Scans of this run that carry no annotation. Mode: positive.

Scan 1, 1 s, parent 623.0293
mz: [623.0316, 540.0058, 477.9894, 558.0163, 475.9951, 393.9694, 455.9881, 415.9740, 413.9760, 541.0090, 331.9537, 351.9609, 478.9861, 457.9860]
RelativeIntensity: [100, 70, 28, 22, 14, 12, 12, 8, 7, 7, 5, 4, 4, 4]

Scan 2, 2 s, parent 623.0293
mz: [623.0311, 540.0062, 558.0161, 477.9888, 455.9883, 475.9933, 393.9710, 541.0092, 415.9733, 413.9767, 331.9543, 351.9600, 559.0179, 289.9425]
RelativeIntensity: [100, 77, 25, 24, 14, 14, 12, 10, 9, 8, 7, 5, 5, 5]

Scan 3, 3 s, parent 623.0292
mz: [623.0313, 540.0062, 477.9888, 558.0175, 475.9932, 455.9880, 393.9705, 415.9723, 541.0097, 413.9763, 331.9540, 351.9586, 457.9836, 289.9439]
RelativeIntensity: [100, 77, 28, 26, 17, 13, 12, 11, 9, 9, 6, 5, 5, 5]

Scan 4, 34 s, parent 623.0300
mz: [623.0317, 540.0065, 477.9892, 558.0188, 475.9939, 393.9708, 455.9880, 415.9736, 541.0086, 413.9761, 331.9552, 351.9601, 457.9819]
RelativeIntensity: [100, 77, 28, 25, 15, 14, 13, 10, 9, 8, 6, 5, 4]

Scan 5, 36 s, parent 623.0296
mz: [623.0314, 540.0061, 477.9891, 558.0175, 475.9928, 393.9695, 455.9864, 413.9764, 541.0103, 415.9734, 331.9514, 351.9600, 395.9674, 289.9442]
RelativeIntensity: [100, 85, 31, 27, 17, 15, 14, 10, 9, 9, 8, 6, 5, 4]

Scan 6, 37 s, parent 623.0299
mz: [623.0322, 540.0057, 477.9899, 558.0155, 475.9944, 393.9718, 455.9871, 541.0071, 415.9731, 413.9781, 331.9547, 351.9580, 478.9893]
RelativeIntensity: [100, 74, 27, 23, 14, 12, 11, 9, 9, 7, 5, 4, 4]

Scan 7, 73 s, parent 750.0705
mz: [129.0520, 705.9865, 602.0255, 644.0221, 131.1632, 729.9440, 130.1572, 622.0486]
RelativeIntensity: [100, 19, 11, 8, 7, 6, 6, 6]

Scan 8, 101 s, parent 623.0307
mz: [623.0325, 540.0053, 477.9898, 558.0170, 475.9933, 455.9873, 393.9694, 541.0073, 415.9704, 413.9765, 331.9514, 457.9853, 351.9591, 289.9436]
RelativeIntensity: [100, 85, 28, 23, 14, 14, 13, 12, 10, 7, 6, 5, 5, 4]

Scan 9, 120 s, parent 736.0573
mz: [644.0117, 645.0102, 115.0362, 484.9132]
RelativeIntensity: [100, 17, 12, 5]

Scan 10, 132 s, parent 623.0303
mz: [623.0319, 540.0064, 477.9897, 558.0175, 475.9941, 455.9888, 393.9709, 415.9707, 541.0093, 413.9764, 331.9548, 351.9603, 457.9821, 373.9656]
RelativeIntensity: [100, 75, 32, 23, 15, 13, 11, 10, 9, 9, 8, 5, 4, 3]

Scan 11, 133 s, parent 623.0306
mz: [623.0312, 540.0059, 477.9897, 558.0172, 393.9716, 475.9954, 455.9884, 541.0101, 413.9756, 415.9699, 331.9514, 351.9562, 291.9398, 457.9870]
RelativeIntensity: [100, 75, 28, 22, 14, 14, 12, 9, 7, 7, 6, 5, 4, 4]

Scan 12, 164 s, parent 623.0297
mz: [623.0323, 540.0067, 477.9897, 558.0160, 393.9694, 475.9925, 455.9881, 415.9724, 541.0079, 413.9756, 457.9845, 351.9599, 395.9675, 331.9529]
RelativeIntensity: [100, 79, 27, 25, 15, 13, 10, 10, 8, 8, 5, 5, 4, 4]

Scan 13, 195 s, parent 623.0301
mz: [623.0330, 540.0061, 558.0164, 477.9890, 475.9940, 455.9869, 393.9707, 541.0075, 415.9720, 413.9786, 351.9603, 331.9531, 457.9803]
RelativeIntensity: [100, 79, 24, 24, 14, 12, 11, 8, 7, 6, 6, 5, 5]

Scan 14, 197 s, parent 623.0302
mz: [623.0323, 540.0061, 477.9880, 558.0170, 393.9709, 475.9931, 455.9877, 415.9731, 541.0089, 413.9762, 331.9558, 351.9606, 289.9448, 478.9928]
RelativeIntensity: [100, 82, 25, 24, 15, 14, 13, 11, 9, 8, 6, 6, 5, 5]

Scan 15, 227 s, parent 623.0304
mz: [623.0309, 540.0062, 477.9892, 558.0163, 475.9943, 455.9865, 393.9695, 541.0082, 415.9727, 413.9780, 331.9533, 351.9598, 457.9834, 478.9922]
RelativeIntensity: [100, 79, 31, 22, 13, 12, 12, 10, 9, 8, 7, 5, 4, 4]

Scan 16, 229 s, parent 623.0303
mz: [623.0328, 540.0061, 477.9890, 558.0146, 475.9944, 455.9876, 393.9689, 415.9741, 541.0101, 413.9762, 331.9528, 457.9847, 353.9532, 289.9431]
RelativeIntensity: [100, 84, 27, 26, 15, 13, 12, 10, 10, 9, 6, 4, 4, 4]

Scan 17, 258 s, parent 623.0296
mz: [623.0320, 540.0069, 477.9883, 558.0165, 455.9892, 393.9702, 475.9939, 541.0082, 415.9725, 413.9773, 331.9540, 351.9591, 457.9834, 291.9349]
RelativeIntensity: [100, 70, 27, 23, 13, 12, 12, 9, 9, 8, 6, 4, 4, 3]

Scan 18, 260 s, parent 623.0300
mz: [623.0325, 540.0068, 477.9891, 558.0165, 393.9702, 475.9951, 455.9872, 415.9729, 541.0093, 413.9739, 331.9526, 457.9821, 351.9590, 289.9424]
RelativeIntensity: [100, 82, 32, 27, 16, 15, 15, 10, 10, 8, 6, 6, 5, 5]

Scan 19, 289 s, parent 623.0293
mz: [623.0322, 540.0052, 477.9886, 558.0173, 455.9861, 475.9937, 393.9693, 413.9778, 415.9714, 541.0093, 331.9537, 351.9593, 478.9891, 289.9402]
RelativeIntensity: [100, 76, 31, 23, 14, 12, 11, 10, 9, 9, 7, 5, 4, 4]

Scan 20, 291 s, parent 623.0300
mz: [623.0327, 540.0052, 477.9901, 558.0158, 475.9952, 393.9699, 455.9872, 415.9722, 413.9778, 541.0092, 457.9846, 351.9602, 289.9447, 331.9547]
RelativeIntensity: [100, 75, 30, 27, 14, 14, 10, 9, 9, 9, 6, 5, 5, 5]

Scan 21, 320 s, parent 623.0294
mz: [623.0319, 540.0073, 477.9890, 558.0151, 393.9731, 475.9949, 541.0086, 455.9867, 331.9543, 415.9729, 413.9748, 351.9623, 457.9826, 289.9422]
RelativeIntensity: [100, 80, 30, 24, 15, 12, 11, 11, 11, 10, 9, 5, 5, 4]

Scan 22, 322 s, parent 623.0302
mz: [623.0308, 540.0072, 558.0162, 477.9910, 475.9933, 393.9699, 455.9887, 415.9724, 413.9758, 541.0057, 331.9555, 351.9581, 457.9858, 478.9811]
RelativeIntensity: [100, 88, 27, 27, 17, 15, 13, 12, 11, 8, 7, 5, 5, 4]

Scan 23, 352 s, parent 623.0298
mz: [623.0325, 540.0062, 477.9883, 558.0154, 455.9874, 475.9925, 415.9726, 393.9702, 541.0116, 413.9762, 331.9551, 289.9416, 351.9567, 559.0254]
RelativeIntensity: [100, 83, 27, 23, 15, 14, 11, 11, 11, 10, 7, 5, 5, 4]

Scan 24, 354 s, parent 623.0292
mz: [623.0326, 540.0068, 477.9901, 558.0161, 475.9937, 393.9718, 455.9873, 541.0081, 415.9725, 413.9761, 331.9558, 457.9814, 351.9636, 395.9688]
RelativeIntensity: [100, 88, 34, 23, 16, 14, 14, 11, 10, 9, 8, 6, 5, 4]

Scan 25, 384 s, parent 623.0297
mz: [623.0319, 540.0059, 477.9890, 558.0179, 475.9930, 455.9893, 393.9694, 541.0077, 413.9767, 415.9712, 331.9527, 351.9572, 457.9804, 478.9888]
RelativeIntensity: [100, 72, 24, 19, 14, 13, 11, 10, 9, 7, 6, 5, 4, 4]

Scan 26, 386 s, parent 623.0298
mz: [623.0323, 540.0062, 477.9882, 558.0179, 455.9857, 393.9713, 475.9935, 541.0081, 415.9750, 413.9764, 331.9539, 457.9857, 289.9421]
RelativeIntensity: [100, 76, 28, 21, 12, 12, 12, 8, 8, 7, 6, 5, 4]

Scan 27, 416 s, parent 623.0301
mz: [623.0320, 540.0060, 477.9893, 558.0146, 455.9868, 475.9953, 393.9719, 541.0056, 415.9710, 331.9527, 413.9787, 351.9601, 457.9824, 333.9473]
RelativeIntensity: [100, 76, 26, 24, 18, 16, 14, 10, 8, 8, 7, 5, 4, 4]

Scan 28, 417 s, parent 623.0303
mz: [623.0327, 540.0058, 477.9886, 558.0181, 393.9706, 475.9928, 455.9868, 541.0100, 415.9738, 413.9765, 331.9524, 457.9818, 351.9599, 395.9656]
RelativeIntensity: [100, 80, 29, 23, 14, 13, 12, 10, 10, 8, 6, 5, 4, 4]

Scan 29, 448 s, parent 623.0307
mz: [623.0313, 540.0054, 477.9907, 558.0172, 393.9706, 475.9960, 455.9892, 541.0092, 413.9780, 415.9719, 331.9533, 478.9844, 351.9619, 457.9845]
RelativeIntensity: [100, 73, 34, 27, 18, 15, 13, 10, 9, 9, 6, 6, 6, 5]

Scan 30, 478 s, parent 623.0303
mz: [623.0324, 540.0064, 477.9900, 558.0170, 455.9892, 393.9690, 475.9956, 541.0102, 413.9802, 415.9702, 331.9522, 351.9625, 478.9803, 457.9825]
RelativeIntensity: [100, 73, 33, 24, 17, 15, 13, 11, 10, 8, 7, 6, 4, 4]

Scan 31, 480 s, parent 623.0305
mz: [623.0318, 540.0068, 477.9887, 558.0167, 475.9941, 393.9716, 455.9869, 413.9759, 541.0076, 415.9712, 331.9498, 457.9832, 289.9424, 395.9637]
RelativeIntensity: [100, 74, 28, 25, 13, 12, 11, 9, 8, 7, 5, 4, 4, 4]

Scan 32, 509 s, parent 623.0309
mz: [623.0327, 540.0070, 477.9881, 558.0156, 475.9923, 455.9854, 393.9712, 415.9736, 541.0088, 413.9759, 331.9543, 351.9593, 478.9866, 329.9557]
RelativeIntensity: [100, 75, 28, 24, 15, 14, 12, 9, 8, 8, 5, 4, 3, 3]

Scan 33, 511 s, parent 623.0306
mz: [623.0314, 540.0060, 477.9896, 558.0173, 393.9712, 415.9740, 475.9926, 455.9878, 541.0087, 413.9770, 331.9516, 353.9561]
RelativeIntensity: [100, 76, 26, 21, 14, 12, 11, 11, 9, 8, 6, 4]

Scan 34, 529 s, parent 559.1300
mz: [559.1305, 223.0665, 358.0704, 242.8482]
RelativeIntensity: [100, 4, 4, 4]

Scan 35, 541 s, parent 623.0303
mz: [623.0309, 540.0065, 477.9900, 558.0160, 475.9936, 415.9723, 393.9697, 413.9748, 455.9850, 541.0129, 331.9525, 457.9829, 289.9431, 478.9867]
RelativeIntensity: [100, 74, 26, 24, 13, 12, 11, 10, 9, 8, 5, 4, 4, 4]

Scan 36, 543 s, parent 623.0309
mz: [623.0311, 540.0054, 477.9889, 558.0160, 393.9696, 541.0069, 475.9921, 455.9867, 413.9738, 331.9530, 415.9733, 478.9931, 353.9565, 457.9800]
RelativeIntensity: [100, 70, 29, 22, 13, 11, 10, 8, 8, 7, 7, 5, 5, 4]

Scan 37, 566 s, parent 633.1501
mz: [633.1479, 295.1214]
RelativeIntensity: [100, 7]

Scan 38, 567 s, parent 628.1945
mz: [355.0704, 223.0636, 299.0635, 359.0307, 356.0733, 285.0071, 357.0697, 73.0476, 171.0120, 371.0963, 625.0424, 281.0527, 358.0743, 373.0965]
RelativeIntensity: [100, 42, 32, 30, 29, 25, 25, 19, 17, 15, 12, 11, 11, 11]

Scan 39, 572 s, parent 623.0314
mz: [623.0321, 540.0063, 477.9893, 558.0184, 475.9969, 393.9703, 413.9772, 455.9872, 541.0089, 415.9719, 331.9533, 457.9846, 289.9432, 478.9910]
RelativeIntensity: [100, 76, 26, 26, 15, 12, 9, 9, 9, 8, 6, 4, 4, 4]

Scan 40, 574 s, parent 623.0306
mz: [623.0306, 540.0059, 477.9880, 558.0165, 475.9918, 393.9692, 455.9890, 415.9726, 541.0066, 331.9566, 413.9765, 289.9431, 457.9836, 353.9567]
RelativeIntensity: [100, 72, 28, 25, 13, 11, 11, 10, 10, 6, 6, 5, 5, 4]

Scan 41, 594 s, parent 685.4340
mz: [685.4390, 95.0867, 663.5685, 342.7736, 351.0023, 109.0991, 171.0185, 383.1807, 379.2077, 643.5878]
RelativeIntensity: [100, 6, 5, 5, 4, 4, 4, 4, 4, 4]

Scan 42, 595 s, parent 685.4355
mz: [685.4333, 683.6289, 643.5834, 359.0286, 391.2979, 196.8624, 295.1188, 423.2113, 557.2836]
RelativeIntensity: [100, 7, 7, 6, 6, 6, 5, 5, 5]

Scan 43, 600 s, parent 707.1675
mz: [707.1685, 455.2914, 223.0645, 356.0685, 365.1922, 358.0692, 481.3202, 179.0665, 371.1038, 251.1326, 323.1453]
RelativeIntensity: [100, 9, 4, 3, 3, 3, 3, 3, 3, 3, 3]

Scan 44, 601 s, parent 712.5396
mz: [709.1656, 710.1627, 455.2955, 456.2980, 375.0741, 623.4895, 528.3114, 484.3347, 710.5058]
RelativeIntensity: [100, 63, 13, 7, 4, 4, 4, 4, 4]

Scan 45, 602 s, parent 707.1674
mz: [707.1686, 357.0666, 356.0679, 361.0327, 300.0634, 301.0650, 355.0735, 372.0975, 373.0999, 359.0721, 371.1006, 430.0872, 431.0800, 299.0707]
RelativeIntensity: [100, 4, 4, 3, 3, 3, 2, 2, 2, 2, 2, 1, 1, 1]

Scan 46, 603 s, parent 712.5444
mz: [709.1642, 710.1724, 456.2952, 455.2951, 209.0779, 710.5153, 121.0263, 709.5173, 197.0759]
RelativeIntensity: [100, 64, 6, 6, 4, 4, 4, 3, 3]

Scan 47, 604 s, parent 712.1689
mz: [709.1682, 710.1654, 712.1682, 708.1758, 455.3047, 710.6104, 710.5151, 709.6059, 407.2894, 693.5291]
RelativeIntensity: [100, 65, 18, 12, 6, 4, 3, 3, 3, 3]

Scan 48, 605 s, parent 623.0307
mz: [623.0312, 540.0057, 477.9892, 558.0175, 393.9708, 455.9869, 475.9941, 413.9752, 541.0095, 331.9544, 415.9729, 351.9614, 373.9597, 478.9853]
RelativeIntensity: [100, 78, 36, 26, 19, 15, 15, 13, 10, 9, 8, 5, 5, 4]

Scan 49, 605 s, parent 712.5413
mz: [709.1662, 710.1715, 712.5316, 455.2948, 527.3252, 709.6091, 529.3124, 485.3036, 709.4717, 411.2731, 692.6014, 311.1408, 710.8173]
RelativeIntensity: [100, 43, 9, 9, 8, 8, 6, 6, 6, 5, 5, 5, 5]

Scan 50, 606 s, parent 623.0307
mz: [623.0322, 540.0070, 477.9891, 558.0174, 475.9973, 393.9714, 413.9758, 455.9871, 541.0089, 415.9738, 331.9561, 478.9867, 457.9861, 351.9587]
RelativeIntensity: [100, 86, 30, 25, 18, 16, 12, 11, 11, 10, 9, 8, 5, 4]

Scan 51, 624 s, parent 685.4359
mz: [685.4374, 683.6202, 80.9507, 153.0045, 155.0167, 137.0066, 681.5603, 151.1519, 209.0878, 297.0783, 325.1544]
RelativeIntensity: [100, 20, 6, 6, 6, 6, 5, 5, 5, 5, 5]

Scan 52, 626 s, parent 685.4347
mz: [685.4379, 683.6319, 237.1183, 191.9754, 242.8492]
RelativeIntensity: [100, 17, 6, 5, 5]

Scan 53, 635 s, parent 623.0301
mz: [623.0314, 540.0074, 558.0174, 477.9895, 475.9934, 393.9706, 541.0062, 415.9713, 455.9872, 413.9781, 331.9538, 478.9874]
RelativeIntensity: [100, 85, 27, 26, 17, 15, 12, 12, 11, 8, 6, 4]

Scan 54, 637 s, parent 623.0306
mz: [623.0315, 540.0051, 477.9881, 558.0172, 455.9886, 475.9904, 393.9687, 541.0102, 415.9714, 413.9783, 331.9536, 457.9806, 351.9587, 309.9524]
RelativeIntensity: [100, 71, 28, 22, 12, 12, 11, 9, 8, 7, 5, 5, 4, 4]

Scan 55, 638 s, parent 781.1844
mz: [781.1856, 355.0679, 356.0714, 357.0677, 373.0976, 372.1013, 299.0612, 429.0864, 359.0310, 371.0975, 431.0941, 358.0720, 361.0260, 223.0636]
RelativeIntensity: [100, 13, 12, 12, 7, 7, 6, 6, 6, 5, 5, 4, 3, 3]

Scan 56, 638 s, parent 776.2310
mz: [355.0698, 371.1018, 356.0702, 359.0277, 429.0862, 299.0612, 223.0638, 357.0674, 297.0854, 372.1005, 281.0507, 224.0604, 430.0896, 360.0310]
RelativeIntensity: [100, 48, 42, 33, 31, 28, 27, 16, 13, 13, 11, 11, 10, 10]

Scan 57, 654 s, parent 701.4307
mz: [701.4333, 355.0739, 699.6604, 295.1537, 123.0406, 197.0770, 328.0047, 699.4826, 300.0641, 257.0548, 350.2357]
RelativeIntensity: [100, 12, 10, 7, 7, 7, 6, 6, 5, 5, 5]

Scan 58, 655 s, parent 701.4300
mz: [701.4264, 699.6185, 123.0409, 671.3903, 219.1343, 355.0634, 557.4116, 181.0787, 357.0704]
RelativeIntensity: [100, 12, 11, 7, 6, 5, 5, 5, 5]

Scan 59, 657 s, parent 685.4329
mz: [685.4365, 683.6215, 682.5643, 181.0838, 255.1158, 235.1294, 123.0416, 330.8409, 216.9225, 682.6158, 253.1376, 381.1874, 649.1190, 683.5080]
RelativeIntensity: [100, 7, 6, 5, 5, 5, 5, 4, 4, 4, 4, 3, 3, 3]

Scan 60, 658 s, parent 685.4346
mz: [685.4378, 683.6287, 407.3036, 283.1150, 181.0811, 218.9302, 410.2285, 351.0643, 683.5635]
RelativeIntensity: [100, 8, 7, 5, 5, 4, 4, 4, 4]

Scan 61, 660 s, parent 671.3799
mz: [671.3860, 407.2993, 171.0151, 209.0801, 137.0070, 615.5248, 155.0219, 669.4504, 669.3615, 255.1203, 410.8217, 408.3038, 669.3091]
RelativeIntensity: [100, 14, 7, 6, 5, 5, 5, 5, 4, 4, 4, 4, 4]

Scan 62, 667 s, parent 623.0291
mz: [623.0325, 540.0073, 558.0170, 477.9887, 475.9948, 413.9786, 393.9698, 541.0075, 455.9849, 351.9608, 415.9724, 559.0231, 395.9642, 353.9545]
RelativeIntensity: [100, 76, 27, 24, 15, 14, 13, 10, 10, 7, 7, 6, 5, 5]

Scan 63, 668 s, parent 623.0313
mz: [623.0316, 540.0071, 558.0198, 477.9915, 393.9691, 475.9916, 415.9699, 413.9768, 455.9886, 541.0117, 289.9424, 351.9614, 559.0209, 353.9544]
RelativeIntensity: [100, 78, 35, 31, 16, 15, 11, 9, 8, 8, 6, 6, 5, 4]

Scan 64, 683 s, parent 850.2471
mz: [355.0688, 371.1018, 429.0896, 359.0289, 356.0696, 299.0604, 357.0676, 223.0622, 445.1172, 430.0897, 372.1052, 281.0540, 239.0918, 341.0141]
RelativeIntensity: [100, 43, 36, 26, 26, 25, 22, 19, 18, 18, 14, 14, 13, 11]

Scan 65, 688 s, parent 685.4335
mz: [685.4339, 218.9236, 683.6247, 90.9748, 197.0756, 387.2055]
RelativeIntensity: [100, 5, 4, 4, 4, 4]

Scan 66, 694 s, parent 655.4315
mz: [655.4348, 460.2939, 461.2964, 171.0155, 462.3005, 407.3002, 445.2704, 153.0041, 216.9213, 408.3002, 137.0081, 226.9515, 209.0834, 409.2954]
RelativeIntensity: [100, 80, 20, 11, 9, 9, 9, 8, 7, 7, 7, 6, 6, 6]

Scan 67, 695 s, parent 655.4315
mz: [460.2939, 655.4369, 461.2987, 445.2738, 226.9520, 408.3058, 216.9249, 446.2673, 152.9997, 223.0948, 295.1538, 203.0633, 340.9451, 407.3003]
RelativeIntensity: [100, 93, 32, 20, 15, 12, 10, 9, 9, 7, 6, 6, 6, 6]

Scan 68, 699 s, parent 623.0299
mz: [623.0308, 540.0065, 477.9921, 558.0189, 455.9855, 393.9676, 475.9915, 415.9744, 413.9725, 541.0125, 289.9420, 351.9654, 478.9818, 216.9212]
RelativeIntensity: [100, 79, 32, 29, 16, 16, 14, 10, 9, 8, 8, 7, 5, 5]

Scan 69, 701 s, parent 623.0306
mz: [623.0334, 540.0063, 477.9888, 558.0161, 475.9977, 393.9707, 541.0095, 455.9848, 331.9525, 216.9218, 457.9927, 415.9738, 351.9632, 353.9585]
RelativeIntensity: [100, 69, 28, 27, 17, 16, 12, 10, 8, 6, 6, 5, 5, 5]

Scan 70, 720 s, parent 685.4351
mz: [685.4351, 216.9217, 683.6357, 226.9530, 158.9632, 181.0830, 221.1150, 123.0408, 683.5234, 683.4465, 408.3060, 391.2924, 285.1795, 682.5629]
RelativeIntensity: [100, 13, 13, 8, 7, 6, 6, 6, 5, 5, 5, 5, 4, 4]

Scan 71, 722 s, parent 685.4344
mz: [685.4365, 216.9249, 683.6245, 123.0427, 231.0612, 90.9762, 683.3056, 407.3078, 177.1012, 293.1690, 280.8936, 333.9541, 682.1693, 181.0820]
RelativeIntensity: [100, 14, 9, 7, 6, 5, 4, 4, 4, 4, 4, 4, 4, 4]

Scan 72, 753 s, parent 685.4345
mz: [685.4365, 683.6096, 158.9658, 216.9248, 251.1261, 226.9529, 123.1190, 184.8889, 171.0134, 683.3704, 218.9183, 366.1560]
RelativeIntensity: [100, 8, 8, 7, 6, 6, 5, 5, 5, 4, 4, 4]

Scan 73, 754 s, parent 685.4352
mz: [685.4359, 216.9199, 683.6310, 158.9629, 226.9529, 683.5551, 123.0423, 329.1581, 407.3009, 357.1561, 185.0568]
RelativeIntensity: [100, 10, 9, 9, 8, 7, 5, 5, 5, 4, 4]

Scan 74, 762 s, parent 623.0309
mz: [623.0316, 540.0049, 477.9915, 558.0118, 393.9695, 475.9950, 541.0098, 455.9931, 415.9755, 353.9604, 351.9646, 413.9808, 125.9924, 291.9424]
RelativeIntensity: [100, 86, 39, 31, 15, 13, 11, 9, 8, 8, 7, 7, 7, 6]

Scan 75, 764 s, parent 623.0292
mz: [623.0309, 540.0076, 477.9888, 558.0151, 393.9670, 475.9911, 455.9904, 541.0151, 413.9724, 226.9555, 415.9738, 216.9212, 331.9539, 621.4437]
RelativeIntensity: [100, 80, 35, 23, 17, 15, 13, 12, 11, 11, 11, 10, 9, 7]

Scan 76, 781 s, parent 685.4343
mz: [685.4356, 226.9525, 216.9233, 683.6313, 158.9623, 407.3015, 200.9514, 361.0243, 90.9779, 681.5839, 683.3187, 352.8887, 218.9207, 174.9557]
RelativeIntensity: [100, 3, 3, 2, 1, 1, 1, 1, 1, 1, 1, 1, 1, 1]

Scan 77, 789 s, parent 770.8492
mz: [226.9517, 362.9252, 430.9142, 158.9628, 294.9373, 227.9539, 200.9568, 90.9786]
RelativeIntensity: [100, 32, 21, 7, 6, 5, 4, 3]

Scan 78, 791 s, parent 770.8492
mz: [226.9511, 362.9245, 430.9121, 158.9639, 294.9393, 498.8973, 227.9520, 90.9764]
RelativeIntensity: [100, 41, 23, 10, 8, 7, 4, 3]

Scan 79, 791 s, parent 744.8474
mz: [200.9512, 336.9264, 226.9507, 404.9128, 158.9634, 90.9766, 216.9225, 472.8926, 362.9200, 442.8636, 471.7953]
RelativeIntensity: [100, 75, 52, 34, 21, 12, 12, 8, 7, 6, 5]

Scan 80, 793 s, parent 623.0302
mz: [623.0312, 540.0054, 477.9903, 558.0167, 475.9933, 393.9714, 455.9877, 415.9679, 413.9734, 351.9639, 541.0057, 280.8948, 282.8907, 290.9246]
RelativeIntensity: [100, 77, 30, 23, 17, 12, 11, 10, 8, 7, 6, 5, 5, 5]

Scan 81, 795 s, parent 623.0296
mz: [623.0336, 540.0078, 477.9906, 558.0173, 475.9970, 393.9713, 415.9695, 455.9897, 413.9756, 541.0103, 395.9662, 353.9547, 457.9852, 331.9518]
RelativeIntensity: [100, 69, 25, 24, 12, 10, 10, 9, 8, 7, 5, 4, 4, 3]

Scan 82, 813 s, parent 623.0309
mz: [623.0317, 540.0060, 477.9892, 558.0167, 455.9860, 475.9931, 393.9691, 541.0095, 415.9737, 413.9779, 331.9534, 457.9866]
RelativeIntensity: [100, 72, 25, 25, 15, 13, 11, 10, 8, 8, 5, 4]

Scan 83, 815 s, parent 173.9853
mz: [90.9034, 92.9017, 84.9617, 80.9917, 78.9979, 71.9303, 84.9376, 90.9769, 108.9912, 97.9696, 62.9852, 118.9830, 60.9873, 97.0092]
RelativeIntensity: [100, 51, 19, 11, 9, 9, 8, 8, 8, 7, 7, 7, 7, 6]

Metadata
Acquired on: maXis
This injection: run type: blank
Title: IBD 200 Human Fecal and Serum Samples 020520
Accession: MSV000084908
